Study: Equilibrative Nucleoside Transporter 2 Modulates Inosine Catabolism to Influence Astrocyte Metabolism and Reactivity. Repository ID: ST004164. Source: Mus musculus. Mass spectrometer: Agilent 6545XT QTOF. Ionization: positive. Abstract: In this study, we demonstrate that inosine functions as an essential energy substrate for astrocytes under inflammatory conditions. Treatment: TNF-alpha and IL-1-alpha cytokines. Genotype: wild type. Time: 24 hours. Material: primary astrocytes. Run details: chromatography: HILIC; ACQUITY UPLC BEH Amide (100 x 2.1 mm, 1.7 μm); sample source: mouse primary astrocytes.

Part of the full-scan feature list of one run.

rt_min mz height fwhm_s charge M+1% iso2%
3.91 520.860 5.9e2 4 - - -
3.91 462.875 4.9e2 4 - - -
3.91 626.823 4.3e2 3 - - -
3.91 422.883 4.2e2 4 - - -
3.91 342.879 3.5e2 3 - - -
3.91 258.935 3.5e2 3 - - -
3.92 266.922 5.0e2 4 - - -
3.92 544.820 4.3e2 4 - - -
3.92 536.834 3.7e2 2 - - -
3.92 388.860 3.2e2 2 - - -
3.93 250.891 6.1e2 5 - - -
3.93 282.896 5.9e2 6 - - -
3.93 446.844 5.1e2 5 - - -
3.93 298.870 4.8e2 3 - - -
3.93 151.951 4.2e2 2 - - -
3.93 356.854 3.5e2 3 - - -
3.94 296.065 1.3e3 3 - - -
3.94 422.104 5.9e2 3 - - -
3.94 462.817 4.5e2 6 - - -
3.94 375.097 4.2e2 2 - - -
3.94 486.837 3.9e2 3 - - -
3.94 502.811 3.7e2 3 - - -
3.95 364.842 1.1e3 6 - - -
3.95 306.857 5.7e2 9 - - -
3.95 420.808 3.6e2 3 - - -
3.95 191.040 9.2e2 4 - - -
3.95 96.928 8.7e2 7 - - -
3.95 380.816 7.1e2 8 - - -
3.95 372.829 3.1e2 4 - - -
3.96 266.865 8.2e2 11 - - -
3.98 388.802 6.1e2 9 - - -
3.98 502.753 3.0e2 3 - - -
3.99 282.839 1.1e3 13 - - -
3.99 322.831 8.7e2 11 - - -
4.00 244.969 4.7e2 6 - - -
4.00 228.995 3.1e2 4 - - -
4.00 227.187 4.4e2 10 - - -
4.00 444.768 3.6e2 6 - - -
4.03 130.050 1.1e3 5 - - -
4.04 404.776 7.7e2 12 - - -
4.04 186.197 2.7e2 4 - - -
4.05 460.742 4.0e2 11 - - -
4.05 338.805 1.0e3 13 - - -
4.05 86.060 6.9e2 3 - - -
4.05 422.749 3.3e2 9 - - -
4.05 476.716 2.9e2 7 - - -
4.06 420.750 8.2e2 29 - - -
4.06 101.060 7.7e2 6 - - -
4.06 385.128 5.5e2 4 - - -
4.06 98.975 4.9e2 6 - - -
4.07 136.062 3.3e2 2 - - -
4.10 236.929 3.6e2 5 - - -
4.12 252.904 5.6e2 6 - - -
4.12 300.811 3.1e2 11 - - -
4.12 198.974 2.7e2 4 - - -
4.13 268.878 4.0e2 3 - - -
4.14 794.294 7.8e2 2 - - -
4.14 240.099 6.5e2 4 - - -
4.14 561.154 3.4e2 2 - - -
4.14 321.066 3.2e2 4 - - -
4.15 322.062 1.2e3 5 - - -
4.15 404.130 1.1e3 5 - - -
4.15 214.948 1.1e3 7 - - -
4.15 199.036 9.0e2 5 - - -
4.15 283.110 8.5e2 5 - - -
4.15 361.087 7.5e2 5 - - -
4.15 523.197 6.8e2 4 - - -
4.15 384.065 6.5e2 7 - - -
4.15 80.974 5.4e2 6 - - -
4.15 71.073 4.8e2 3 - - -
4.15 306.087 3.9e2 4 - - -
4.15 441.090 3.7e2 3 - - -
4.16 399.043 6.1e2 6 - - -
4.17 386.120 5.3e2 5 - - -
4.17 448.074 4.5e2 3 - - -
4.17 269.233 4.4e2 21 - - -
4.18 426.111 4.3e2 5 - - -
4.20 228.927 7.2e2 3 - - -
4.20 244.901 5.0e2 4 - - -
4.20 200.912 3.2e2 2 - - -
4.20 276.191 9.5e2 4 - - -
4.20 102.091 4.7e2 5 - - -
4.20 135.044 2.8e2 4 - - -
4.22 227.186 4.5e2 42 - - -
4.22 261.053 2.9e2 2 - - -
4.23 370.752 3.3e2 4 - - -
4.23 375.098 3.3e2 6 - - -
4.23 210.196 3.0e2 4 - - -
4.23 130.050 3.0e2 4 - - -
4.25 73.085 9.0e2 71 - - -
4.25 276.000 4.7e2 5 - - -
4.25 75.092 3.5e2 4 - - -
4.25 476.717 2.5e2 2 - - -
4.25 576.063 9.8e2 5 - - -
4.25 560.089 4.2e2 3 - - -
4.26 291.974 9.2e2 6 - - -
4.26 195.003 6.0e2 6 - - -
4.26 186.197 3.7e2 24 - - -
4.27 124.087 4.8e2 35 - - -
4.27 123.081 3.9e2 3 - - -
4.27 238.044 3.4e2 2 - - -
4.27 97.065 3.3e2 6 - - -
4.27 81.070 3.2e2 7 - - -
4.28 298.813 1.0e3 30 - - -
4.28 172.181 7.9e2 75 - - -
4.28 252.904 3.4e2 4 - - -
4.28 138.066 2.7e2 5 - - -
4.29 556.216 4.1e2 3 - - -
4.29 169.133 3.5e2 9 - - -
4.30 153.138 4.0e2 19 - - -
4.30 77.038 2.5e2 3 - - -
4.31 222.112 3.6e2 12 - - -
4.31 130.050 2.9e2 5 - - -
4.33 354.779 8.3e2 29 - - -
4.33 314.786 4.8e2 26 - - -
4.33 202.179 4.1e2 11 - - -
4.33 300.811 4.1e2 10 - - -
4.33 438.722 3.2e2 3 - - -
4.33 460.743 2.7e2 8 - - -
4.34 405.208 9.6e2 5 - - -
4.34 422.749 3.3e2 4 - - -
4.34 125.071 2.9e2 6 - - -
4.35 436.724 6.7e2 14 - - -
4.35 588.189 6.0e2 7 - - -
4.37 476.715 2.9e2 6 - - -
4.39 370.752 4.2e2 8 - - -
4.40 113.115 8.2e2 65 - - -
4.40 438.721 2.5e2 3 - - -
4.41 381.079 8.6e2 5 - - -
4.43 184.180 2.7e2 3 - - -
4.45 138.066 2.8e2 3 - - -
4.45 95.086 2.5e2 5 - - -
4.45 153.138 4.5e2 50 - - -
4.45 210.196 2.8e2 3 - - -
4.46 499.009 7.6e2 3 - - -
4.46 520.991 3.4e2 3 - - -
4.47 348.067 6.7e2 2 - - -
4.47 483.036 6.2e2 2 - - -
4.47 392.057 4.7e2 2 - - -
4.47 219.025 4.6e2 2 - - -
4.49 262.128 9.8e2 4 - - -
4.49 215.138 5.5e2 7 - - -
4.49 496.994 5.2e2 3 - - -
4.50 200.094 6.0e2 6 - - -
4.50 481.020 5.8e2 3 - - -
4.50 345.130 3.4e2 5 - - -
4.50 429.238 2.8e2 6 - - -
4.51 452.943 5.6e2 3 - - -
4.51 113.023 4.4e2 2 - - -
4.51 99.044 3.4e2 11 - - -
4.51 167.107 3.1e2 3 - - -
4.51 463.316 2.9e2 8 - - -
4.52 468.917 1.0e3 3 - - -
4.52 296.116 8.9e2 4 - - -
4.52 446.936 8.4e2 3 - - -
4.52 207.997 8.4e2 3 - - -
4.52 229.979 7.8e2 4 - - -
4.52 57.034 4.7e2 3 - - -
4.52 192.024 4.6e2 2 - - -
4.52 653.925 4.4e2 2 - - -
4.52 675.907 3.8e2 2 - - -
4.53 430.962 1.2e3 4 - - -
4.53 241.129 1.1e3 4 - - -
4.53 414.988 7.0e2 4 - - -
4.53 375.097 5.4e2 14 - - -
4.53 263.925 5.3e2 4 - - -
4.53 637.951 4.8e2 2 - - -
4.53 247.952 3.4e2 3 - - -
4.54 484.891 4.7e2 2 - - -
4.55 437.302 3.3e2 12 - - -
4.55 301.919 3.2e2 3 - - -
4.56 143.154 5.5e2 76 - - -
4.56 129.102 4.8e2 14 - - -
4.56 116.106 3.9e2 5 - - -
4.57 95.086 3.0e2 4 - - -
4.58 298.813 5.1e2 3 - - -
4.58 354.778 5.0e2 2 - - -
4.58 282.839 3.1e2 2 - - -
4.59 338.805 3.7e2 2 - - -
4.59 162.899 3.6e2 2 - - -
4.59 109.076 3.3e2 7 - - -
4.59 75.092 3.2e2 3 - - -
4.59 201.101 2.9e2 3 - - -
4.60 91.054 3.9e2 11 - - -
4.63 347.084 1.0e3 3 - - -
4.63 215.964 8.3e2 4 - - -
4.63 402.930 6.9e2 3 - - -
4.63 418.904 5.1e2 2 - - -
4.63 386.956 4.1e2 2 - - -
4.64 209.956 9.0e2 3 - - -
4.64 74.024 6.1e2 4 - - -
4.64 88.039 4.7e2 4 - - -
4.64 249.910 4.4e2 4 - - -
4.64 440.886 4.2e2 3 - - -
4.64 233.937 4.1e2 3 - - -
4.64 193.981 3.4e2 2 - - -
4.66 157.080 3.0e2 3 - - -
4.67 77.038 4.1e2 13 - - -
4.68 210.086 6.7e2 5 - - -
4.68 198.086 4.4e2 3 - - -
